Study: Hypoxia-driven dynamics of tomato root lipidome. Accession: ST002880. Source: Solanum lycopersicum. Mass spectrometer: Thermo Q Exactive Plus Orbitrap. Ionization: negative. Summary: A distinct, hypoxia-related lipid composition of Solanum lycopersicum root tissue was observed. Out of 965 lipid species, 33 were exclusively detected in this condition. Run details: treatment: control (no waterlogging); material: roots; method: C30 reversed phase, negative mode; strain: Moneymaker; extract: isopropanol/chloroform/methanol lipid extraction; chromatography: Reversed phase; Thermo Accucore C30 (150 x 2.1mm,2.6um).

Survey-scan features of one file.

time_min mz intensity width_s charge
11.61 199.8504 2.2e5 11 -
11.61 303.8987 1.9e5 11 1
11.61 114.9886 1.2e5 21 -
11.61 342.8552 1.0e5 11 -
11.61 115.9149 1.0e5 17 -
11.61 341.8576 9.1e4 14 -
11.61 160.9345 8.6e4 10 -
11.61 334.8552 7.5e4 10 -
11.61 228.9055 7.5e4 14 -
11.61 200.8509 6.1e4 11 -
11.61 551.1987 5.9e4 11 -
11.64 819.5000 3.8e5 8 1
11.64 812.5454 3.6e5 17 -
11.64 765.5165 2.2e5 10 1
11.64 112.9803 1.4e5 24 -
11.64 597.1886 1.2e5 17 1
11.64 437.2062 8.5e4 17 1
11.64 176.9124 8.3e4 6 -
11.64 629.1273 7.7e4 10 1
11.64 210.9161 6.9e4 19 -
11.64 116.9678 6.7e4 20 -
11.64 158.9896 6.2e4 5 -
11.64 740.5258 6.0e4 16 1
11.66 643.1789 2.1e5 19 1
11.66 714.5087 6.3e4 16 -
11.69 115.8800 8.0e4 19 -
11.69 112.9978 7.9e4 30 -
11.69 158.9112 7.8e4 17 -
11.69 561.4196 6.6e4 16 -
11.71 384.2629 9.5e4 49 -
11.71 371.2242 8.7e4 42 -
11.74 791.5317 2.1e5 17 1
11.74 884.4238 7.2e4 20 -
11.77 134.8935 4.7e5 26 -
11.77 369.3377 3.3e5 14 1
11.77 813.5483 1.8e5 17 -
11.79 146.9222 2.9e5 23 -
11.82 698.4774 5.9e5 18 1
11.84 885.4227 1.3e5 17 1
11.84 836.4175 1.3e5 15 1
11.89 383.2594 2.9e5 49 -
11.89 731.4877 1.9e5 25 -
11.89 139.0025 8.2e4 74 -
11.91 774.5297 6.5e5 15 1
11.91 769.5033 4.9e5 9 1
11.91 843.4125 1.2e5 14 1
11.91 829.5134 9.7e4 17 1
11.94 740.4874 5.5e5 9 1
11.94 137.0233 1.6e5 71 -
11.94 127.0388 8.6e4 26 -
11.94 866.4289 7.5e4 14 1
11.94 294.1796 6.9e4 49 -
11.94 128.9583 6.2e4 34 -
11.97 134.9265 1.0e5 37 -
11.97 144.9159 6.3e4 12 -
11.99 134.8934 6.2e5 10 -
11.99 158.9093 1.7e5 20 -
11.99 714.5417 1.5e5 17 -
11.99 871.5306 1.3e5 17 -
11.99 848.4400 1.0e5 16 -
11.99 157.9834 6.6e4 36 -
11.99 832.4698 6.1e4 16 -
12.02 117.9178 6.3e5 34 -
12.02 780.5192 2.9e5 13 1
12.02 159.0381 1.6e5 13 -
12.05 158.9814 1.9e5 36 -
12.05 754.5032 1.4e5 8 -
12.05 158.9800 1.3e5 33 -
12.05 144.8666 6.0e4 37 -
12.07 483.1960 1.3e5 21 -
12.07 725.5222 7.3e4 14 1
12.10 812.4615 1.3e5 14 1
12.10 815.4611 9.4e4 17 -
12.10 732.4908 8.7e4 26 -
12.13 858.4683 3.6e5 17 1
12.13 748.5143 2.4e5 17 1
12.13 870.5260 2.2e5 17 -
12.13 159.0407 1.5e5 16 -
12.13 158.9834 9.3e4 35 -
12.15 130.9278 4.0e5 24 -
12.15 193.9308 6.8e4 8 -
12.18 115.9149 1.7e5 30 -
12.18 144.9587 1.0e5 35 -
12.18 116.9681 7.3e4 31 -
12.18 783.5992 6.8e4 14 -
12.21 102.9306 2.4e5 35 -
12.21 437.2061 1.2e5 18 -
12.21 148.9380 9.6e4 62 -
12.21 146.9380 7.9e4 35 -
12.23 597.1891 1.7e5 19 1
12.23 115.8787 1.7e5 14 -
12.23 115.9237 1.6e5 36 -
12.23 112.9875 1.3e5 23 -
12.23 795.5287 1.1e5 14 -
12.23 116.8860 9.2e4 11 -
12.23 116.9311 9.0e4 33 -
12.23 583.1370 8.8e4 16 -
12.23 353.2124 8.4e4 41 -
12.23 144.8654 8.2e4 34 -
12.23 127.0389 7.8e4 29 -
